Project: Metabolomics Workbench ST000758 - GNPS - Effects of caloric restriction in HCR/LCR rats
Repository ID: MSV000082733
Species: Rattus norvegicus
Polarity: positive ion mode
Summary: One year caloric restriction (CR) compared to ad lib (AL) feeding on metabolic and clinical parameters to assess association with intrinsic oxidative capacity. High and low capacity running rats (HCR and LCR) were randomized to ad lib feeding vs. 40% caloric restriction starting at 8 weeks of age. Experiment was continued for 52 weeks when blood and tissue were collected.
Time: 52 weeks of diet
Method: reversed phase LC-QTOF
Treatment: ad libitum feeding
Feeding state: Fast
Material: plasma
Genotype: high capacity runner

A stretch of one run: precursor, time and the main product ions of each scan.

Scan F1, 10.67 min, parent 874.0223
184.073: 11
263.239: 6
551.506: 8
573.483: 7
573.507: 14
574.500: 15
575.503: 50
576.513: 100
577.527: 37
578.519: 40
599.516: 12
600.504: 60
601.513: 38
786.573: 30
786.598: 37
786.645: 9
800.741: 11
856.732: 35
856.768: 22
856.809: 15
856.881: 9
856.924: 12

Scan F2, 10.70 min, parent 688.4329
133.100: 3
187.148: 4
235.241: 2
243.200: 2
259.249: 5
320.245: 6
369.351: 100
370.358: 48
371.359: 6
671.565: 4
688.433: 29

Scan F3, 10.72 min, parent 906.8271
575.500: 2
576.502: 2
577.517: 3
579.527: 2
580.535: 1
581.539: 2
601.518: 4
602.519: 1
603.532: 11
604.532: 7
605.542: 15
606.546: 13
607.548: 9
608.565: 6
609.565: 4
629.536: 1
631.560: 2
632.558: 2
633.572: 3
888.882: 1
889.804: 3
906.827: 100

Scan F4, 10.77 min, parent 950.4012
88.116: 2
102.127: 1
613.891: 19
614.890: 3
644.941: 3
645.948: 38
645.984: 3
646.954: 3
646.984: 1
879.757: 2
933.778: 1
947.341: 1
950.412: 100

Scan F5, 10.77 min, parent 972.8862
88.114: 11
102.127: 1
307.222: 1
324.322: 1
367.340: 1
369.349: 1
370.353: 2
631.507: 1
647.480: 1
847.531: 3
865.582: 1
937.666: 1
937.733: 1
954.795: 1
955.713: 1
955.748: 1
969.733: 1
972.891: 100

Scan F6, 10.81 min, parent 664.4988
88.111: 9
184.070: 9
257.222: 8
367.338: 8
369.351: 100
370.353: 26
381.355: 15
440.204: 13
495.274: 15
496.269: 42
552.333: 31
563.414: 11
567.463: 10
607.391: 22
608.379: 14
629.522: 11
629.556: 9
646.557: 27
647.441: 9
647.546: 78
647.662: 16
647.706: 13

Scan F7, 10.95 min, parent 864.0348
538.534: 4
561.529: 9
562.530: 10
563.542: 53
564.540: 100
565.566: 19
566.562: 31
576.514: 6
577.522: 5
578.523: 14
579.539: 4
589.553: 12
590.491: 5
590.560: 57
592.575: 4
603.536: 6
603.545: 3
604.537: 18
762.579: 4
828.792: 4
828.902: 6
846.793: 32

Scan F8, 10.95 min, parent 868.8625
253.253: 2
579.535: 43
580.537: 96
581.540: 100
866.031: 2

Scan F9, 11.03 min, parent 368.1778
81.069: 10
81.084: 30
88.114: 56
95.087: 11
101.061: 22
102.134: 88
145.102: 8
147.112: 13
159.107: 34
160.121: 8
171.111: 17
174.138: 44
333.274: 53
351.228: 100

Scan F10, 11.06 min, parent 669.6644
147.117: 2
161.133: 3
369.352: 71
370.356: 100

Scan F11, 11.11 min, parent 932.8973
549.490: 4
575.503: 43
577.516: 20
603.533: 55
605.550: 37
607.563: 3
631.565: 59
633.580: 100
635.596: 68
659.596: 60
661.612: 7
687.627: 3
915.832: 6
929.865: 4

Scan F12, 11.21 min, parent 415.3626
55.057: 9
71.090: 10
88.115: 23
102.129: 19
103.128: 9
119.087: 19
149.100: 4
151.075: 100
161.094: 11
177.097: 35
191.105: 35
205.119: 20
205.131: 8
397.323: 12
398.381: 23

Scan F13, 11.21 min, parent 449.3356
59.063: 77
102.128: 9
449.339: 100

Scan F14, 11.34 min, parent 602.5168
88.113: 47
483.382: 6
602.521: 100

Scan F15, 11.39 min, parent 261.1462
56.968: 10
81.073: 4
88.112: 18
98.976: 98
99.982: 38
140.003: 15
158.996: 30
159.971: 8
160.000: 32
201.057: 24
261.147: 100

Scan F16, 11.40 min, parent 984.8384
203.176: 6
287.240: 8
295.227: 5
319.230: 8
367.288: 4
367.335: 7
369.351: 100
491.460: 5
524.446: 10
540.492: 10
563.468: 4
599.503: 5
627.528: 4
663.569: 17
663.605: 5
663.631: 34
683.612: 3
687.568: 24
687.603: 8
711.612: 9
967.765: 7
967.854: 20

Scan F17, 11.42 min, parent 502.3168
71.086: 1
88.113: 39
89.064: 2
97.103: 1
133.092: 1
147.030: 1
175.152: 1
196.105: 2
247.207: 1
291.235: 1
295.959: 2
323.225: 2
359.203: 3
369.350: 23
467.336: 3
467.376: 2
467.418: 8
485.347: 13
485.372: 1
502.315: 100

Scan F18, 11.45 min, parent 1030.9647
59.064: 3
88.112: 10
205.207: 3
293.139: 2
369.352: 15
370.356: 6
661.496: 7
683.276: 6
830.737: 2
831.428: 2
935.540: 5
935.591: 7
953.565: 17
953.625: 2
970.630: 4
989.834: 3
995.638: 7
995.989: 8
1013.004: 2
1013.640: 3
1013.999: 2
1030.966: 100

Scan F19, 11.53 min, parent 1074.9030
161.095: 3
203.106: 7
217.154: 1
252.983: 1
259.170: 1
369.353: 4
473.397: 16
505.261: 1
521.253: 1
529.460: 34
545.459: 15
757.558: 3
773.543: 3
775.555: 2
997.796: 16
1014.642: 1
1027.841: 19
1027.904: 2
1039.866: 1
1057.855: 3
1057.888: 1
1074.906: 100

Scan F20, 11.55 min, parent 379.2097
88.116: 3
101.058: 3
102.129: 18
103.128: 5
149.026: 47
186.082: 4
214.958: 100
216.947: 4
217.081: 12
232.085: 12
232.960: 12
257.966: 13
258.956: 8
258.970: 13
275.016: 47
276.978: 36
293.030: 5
318.973: 10
319.003: 76
362.278: 15
379.214: 83

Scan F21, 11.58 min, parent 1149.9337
369.350: 5
429.374: 76
445.371: 4
701.539: 3
702.555: 3
703.553: 3
704.547: 3
705.564: 2
1023.885: 3
1096.849: 2
1116.856: 2
1131.915: 3
1132.907: 3
1132.954: 4
1149.936: 100

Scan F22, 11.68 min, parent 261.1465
98.976: 100
99.979: 22
116.984: 12
140.002: 18
140.012: 13
140.991: 9
141.007: 22
141.049: 10
158.012: 10
158.997: 26
159.032: 12
159.046: 12
159.971: 11
160.001: 49
160.036: 23
177.012: 9
180.976: 8
200.061: 14
201.024: 11
201.064: 13
201.104: 10
244.213: 15

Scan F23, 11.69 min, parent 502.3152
62.982: 2
71.082: 2
88.113: 44
111.095: 2
133.083: 7
178.120: 2
221.142: 2
257.211: 4
359.210: 10
359.225: 5
369.349: 38
382.255: 4
441.994: 4
467.375: 3
467.402: 14
467.442: 3
485.148: 2
485.348: 17
485.371: 8
485.409: 6
500.763: 4
502.318: 100

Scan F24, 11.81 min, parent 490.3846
88.111: 11
88.116: 3
100.114: 68
102.127: 9
157.090: 2
318.120: 3
353.123: 3
371.240: 100
391.280: 25
416.241: 11

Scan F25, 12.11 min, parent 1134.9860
369.352: 15
429.373: 42
430.376: 3
553.496: 3
593.529: 2
749.606: 25
1117.949: 100
1134.974: 56

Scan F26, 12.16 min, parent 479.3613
88.113: 100
89.116: 23

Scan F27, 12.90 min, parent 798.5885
113.133: 3
149.024: 19
167.034: 7
261.149: 4
279.161: 10
391.285: 100
408.313: 3
798.587: 27

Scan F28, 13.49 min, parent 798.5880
149.023: 19
167.034: 6
261.150: 4
279.160: 8
391.284: 100
408.312: 3
798.585: 20

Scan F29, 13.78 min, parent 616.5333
88.115: 17
102.128: 100
301.024: 13
369.353: 17
413.280: 13
441.325: 18
455.329: 9
469.348: 22
497.385: 35
530.255: 10
556.189: 8
557.175: 8
565.347: 44
572.297: 16
581.372: 16
581.402: 25
581.543: 8
599.363: 8
599.397: 13
599.435: 24
599.556: 11
616.536: 61

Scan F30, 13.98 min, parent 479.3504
88.113: 100
89.116: 23

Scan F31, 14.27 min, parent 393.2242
57.072: 3
71.087: 5
113.133: 4
114.138: 2
149.023: 100
150.026: 83
151.028: 56
167.034: 12
168.037: 13
169.039: 9
263.151: 2
272.941: 3
280.163: 6
281.165: 9
333.018: 2

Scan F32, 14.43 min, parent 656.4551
252.980: 6
281.015: 13
297.008: 8
299.022: 8
309.046: 46
325.039: 5
327.056: 24
337.078: 9
383.315: 9
411.350: 8
439.377: 60
467.403: 5
495.441: 12
549.295: 13
579.332: 10
579.347: 3
591.374: 100
609.385: 19
621.418: 43
639.428: 42

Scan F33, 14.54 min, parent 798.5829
113.132: 2
149.023: 21
167.034: 7
261.149: 4
279.159: 10
391.284: 100
408.308: 3
798.583: 21

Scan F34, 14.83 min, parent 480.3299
88.113: 100
89.117: 38
90.120: 3
102.129: 4
223.066: 3
445.368: 6
463.141: 3
463.377: 11
480.334: 17

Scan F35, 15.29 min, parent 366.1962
88.113: 60
201.047: 11
279.093: 100
295.225: 3
331.262: 7
349.263: 5
349.291: 2
366.199: 17

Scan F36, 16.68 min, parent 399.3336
81.070: 2
88.112: 6
98.976: 3
102.129: 2
173.097: 12
175.110: 5
180.977: 3
199.072: 8
214.953: 3
256.964: 37
274.976: 8
279.060: 5
294.987: 3
296.295: 4
299.162: 19
338.968: 100
339.159: 15
339.227: 5
353.319: 4
356.978: 19
381.315: 53
382.370: 11

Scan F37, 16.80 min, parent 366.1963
88.113: 60
201.047: 10
279.094: 100
295.228: 3
325.141: 3
331.264: 4
349.202: 2
349.260: 3
349.298: 5
366.199: 16

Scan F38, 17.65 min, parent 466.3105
74.098: 5
75.102: 4
76.076: 2
88.112: 54
345.017: 2
406.009: 4
406.304: 6
449.112: 3
466.313: 100

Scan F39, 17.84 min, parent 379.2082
57.073: 20
149.025: 96
164.920: 26
214.952: 100
249.073: 22
256.989: 18
258.860: 24
258.902: 15
258.943: 21
258.958: 20
263.888: 15
275.012: 22
275.061: 28
300.920: 15
316.933: 47
318.888: 32
318.911: 30
318.932: 34
318.996: 15
319.151: 36
336.907: 17
336.965: 21

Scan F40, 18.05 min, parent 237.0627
54.992: 2
56.968: 3
71.953: 2
88.112: 8
98.976: 100
116.967: 13
116.986: 6
117.022: 2
157.057: 2
158.997: 49
159.033: 30
177.007: 15
177.044: 6
195.037: 19
219.016: 3
219.055: 12
219.089: 5

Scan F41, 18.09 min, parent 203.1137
82.999: 56
98.976: 3
101.009: 100
102.023: 3
111.005: 5
119.020: 23
120.943: 4
125.013: 3
129.071: 4
143.020: 18
143.055: 50
146.071: 5
161.029: 9
161.044: 4
161.067: 38
161.095: 3
161.965: 5
168.111: 3
185.041: 2
186.116: 2
203.115: 9

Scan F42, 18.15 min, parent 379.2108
98.977: 4
149.025: 14
154.933: 5
172.943: 17
196.943: 5
214.876: 4
214.954: 100
216.955: 4
232.965: 21
234.964: 5
256.965: 24
257.001: 9
257.967: 6
258.955: 13
258.970: 12
274.974: 10
275.007: 11
275.978: 5
276.961: 12
276.972: 12
318.956: 7
318.997: 11

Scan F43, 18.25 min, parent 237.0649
56.968: 5
88.113: 6
98.976: 100
99.016: 5
116.967: 10
116.986: 7
117.021: 6
136.926: 2
157.054: 3
158.997: 50
159.033: 24
164.949: 3
175.064: 2
177.006: 14
177.046: 12
177.081: 3
195.034: 19
219.018: 5
219.053: 12
219.092: 7
220.125: 3
237.065: 3

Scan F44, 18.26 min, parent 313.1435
57.073: 3
65.040: 4
79.055: 2
91.055: 67
97.099: 3
111.071: 3
121.027: 3
129.129: 2
149.023: 100
192.878: 3
205.085: 27
210.928: 4
225.087: 4
234.889: 8
234.917: 4
239.071: 2
252.205: 4
253.135: 3
277.219: 3
295.221: 10
296.185: 2
313.141: 15

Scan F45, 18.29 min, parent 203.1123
82.999: 68
84.000: 3
101.009: 100
101.950: 5
111.005: 15
119.018: 31
125.027: 5
143.018: 20
143.054: 37
144.020: 5
161.032: 11
161.051: 4
161.068: 29
161.101: 4
161.969: 5
162.032: 4
168.110: 18
173.105: 5
175.113: 4
185.079: 4
186.081: 6
203.116: 19

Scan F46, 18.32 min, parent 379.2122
98.977: 5
101.059: 4
112.925: 4
149.023: 25
154.933: 9
172.944: 15
196.942: 7
214.954: 100
214.997: 7
232.964: 21
250.976: 6
256.880: 4
256.964: 24
257.002: 13
258.949: 22
258.963: 6
274.981: 9
276.951: 7
276.966: 19
292.914: 5
318.978: 7
337.015: 3

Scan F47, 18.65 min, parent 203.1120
82.999: 69
101.009: 100
102.010: 5
111.005: 4
119.019: 20
119.033: 4
120.949: 3
123.081: 3
125.021: 4
143.020: 16
143.035: 3
143.055: 47
144.023: 3
144.059: 4
161.029: 12
161.067: 28
161.093: 4
173.106: 5
185.082: 3
185.120: 3
186.116: 4
203.114: 20

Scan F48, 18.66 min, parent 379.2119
98.975: 2
149.023: 16
154.933: 7
172.942: 15
196.948: 4
214.954: 100
214.992: 2
230.901: 3
232.965: 16
249.081: 3
256.964: 25
257.003: 10
258.965: 25
274.973: 8
275.012: 7
276.956: 4
276.986: 3
318.971: 8
319.006: 3
336.982: 4
